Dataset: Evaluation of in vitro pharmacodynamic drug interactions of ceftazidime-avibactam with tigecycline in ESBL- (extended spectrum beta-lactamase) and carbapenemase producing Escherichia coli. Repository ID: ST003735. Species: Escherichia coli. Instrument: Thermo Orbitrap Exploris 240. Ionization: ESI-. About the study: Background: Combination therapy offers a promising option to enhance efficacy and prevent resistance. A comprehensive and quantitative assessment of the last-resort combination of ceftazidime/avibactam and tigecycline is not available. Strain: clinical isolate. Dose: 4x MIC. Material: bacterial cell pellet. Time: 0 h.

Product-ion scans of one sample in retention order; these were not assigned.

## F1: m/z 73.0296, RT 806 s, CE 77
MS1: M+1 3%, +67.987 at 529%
41.3284 ... 56
73.0297 ... 999

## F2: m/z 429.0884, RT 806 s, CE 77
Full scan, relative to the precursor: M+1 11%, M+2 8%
50.0762 ... 376
128.0357 ... 999
143.0464 ... 979
246.9934 ... 502

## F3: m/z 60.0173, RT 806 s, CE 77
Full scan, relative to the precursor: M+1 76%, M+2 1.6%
60.0173 ... 999

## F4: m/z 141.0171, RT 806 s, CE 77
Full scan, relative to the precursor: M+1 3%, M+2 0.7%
59.0140 ... 999

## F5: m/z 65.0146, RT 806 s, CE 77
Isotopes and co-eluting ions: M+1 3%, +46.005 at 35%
55.4142 ... 49
65.0147 ... 999

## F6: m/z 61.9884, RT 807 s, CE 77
45.9935 ... 71
61.9885 ... 999

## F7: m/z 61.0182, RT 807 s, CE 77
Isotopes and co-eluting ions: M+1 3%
61.0182 ... 999

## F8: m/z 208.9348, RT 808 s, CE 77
89.8689 ... 742
144.0650 ... 852
163.3308 ... 831
165.1399 ... 999

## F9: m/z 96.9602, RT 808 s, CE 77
78.9592 ... 100
79.9575 ... 193
96.9603 ... 999

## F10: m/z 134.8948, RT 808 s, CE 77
47.0425 ... 10
99.9260 ... 159
134.8949 ... 999

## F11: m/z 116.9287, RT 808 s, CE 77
73.0297 ... 166
99.9260 ... 354
116.9287 ... 999

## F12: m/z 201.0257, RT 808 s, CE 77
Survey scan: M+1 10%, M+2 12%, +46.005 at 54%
51.9846 ... 39
59.0139 ... 999
157.0351 ... 48

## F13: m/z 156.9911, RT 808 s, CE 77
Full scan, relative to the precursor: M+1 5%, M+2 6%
48.8111 ... 95
59.0139 ... 999

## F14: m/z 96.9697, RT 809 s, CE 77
78.9593 ... 306
79.9576 ... 999

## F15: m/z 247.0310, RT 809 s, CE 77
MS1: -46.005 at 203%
64.9527 ... 951
77.0109 ... 981
82.0211 ... 639
124.0207 ... 999

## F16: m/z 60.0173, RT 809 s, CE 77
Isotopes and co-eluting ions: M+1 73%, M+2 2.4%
60.0173 ... 999

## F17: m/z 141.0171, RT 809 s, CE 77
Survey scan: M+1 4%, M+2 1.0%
59.0140 ... 999

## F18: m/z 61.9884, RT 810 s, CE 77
45.9935 ... 66
61.9885 ... 999

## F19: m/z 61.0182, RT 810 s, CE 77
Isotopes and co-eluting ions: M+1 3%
61.0182 ... 999

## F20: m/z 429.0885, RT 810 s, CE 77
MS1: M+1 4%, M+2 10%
86.0692 ... 308
96.9609 ... 328
97.0413 ... 412
128.0357 ... 999
272.0881 ... 424
304.0605 ... 429
408.9888 ... 328

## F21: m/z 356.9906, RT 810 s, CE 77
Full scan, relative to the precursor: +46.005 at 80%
79.9574 ... 245
96.9604 ... 999
129.1322 ... 165
241.0044 ... 165
268.3262 ... 169

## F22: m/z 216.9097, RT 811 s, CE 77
59.0139 ... 999
79.9576 ... 131
96.9603 ... 524
122.0413 ... 45
174.9929 ... 250
199.8503 ... 53

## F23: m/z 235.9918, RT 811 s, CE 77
59.0140 ... 451
64.3469 ... 273
88.5153 ... 268
92.4610 ... 278
137.9919 ... 999

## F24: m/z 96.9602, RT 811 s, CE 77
78.9592 ... 149
79.9575 ... 204
96.9603 ... 999

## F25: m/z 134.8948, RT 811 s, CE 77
42.3584 ... 12
54.2823 ... 12
58.1605 ... 10
99.9260 ... 146
134.8950 ... 999

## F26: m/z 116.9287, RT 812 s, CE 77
73.0297 ... 154
99.9260 ... 413
112.1472 ... 18
116.9288 ... 999

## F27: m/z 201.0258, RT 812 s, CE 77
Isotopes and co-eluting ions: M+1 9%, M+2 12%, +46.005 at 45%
47.8984 ... 41
59.0140 ... 999
157.0357 ... 66
201.0251 ... 63

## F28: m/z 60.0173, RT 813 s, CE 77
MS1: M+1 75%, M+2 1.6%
60.0173 ... 999

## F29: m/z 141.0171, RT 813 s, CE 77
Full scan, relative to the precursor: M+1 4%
59.0140 ... 999

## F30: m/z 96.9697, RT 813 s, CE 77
76.9704 ... 27
78.9592 ... 999
79.9575 ... 891
